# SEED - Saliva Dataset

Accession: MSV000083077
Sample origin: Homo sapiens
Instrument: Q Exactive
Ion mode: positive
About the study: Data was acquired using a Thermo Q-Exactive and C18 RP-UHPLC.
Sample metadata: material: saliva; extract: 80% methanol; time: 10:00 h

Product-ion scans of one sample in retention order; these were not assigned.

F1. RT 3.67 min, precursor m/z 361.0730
180.038: 0.044; 233.900: 0.038; 261.708: 0.037; 285.337: 0.034; 361.073: 1.000
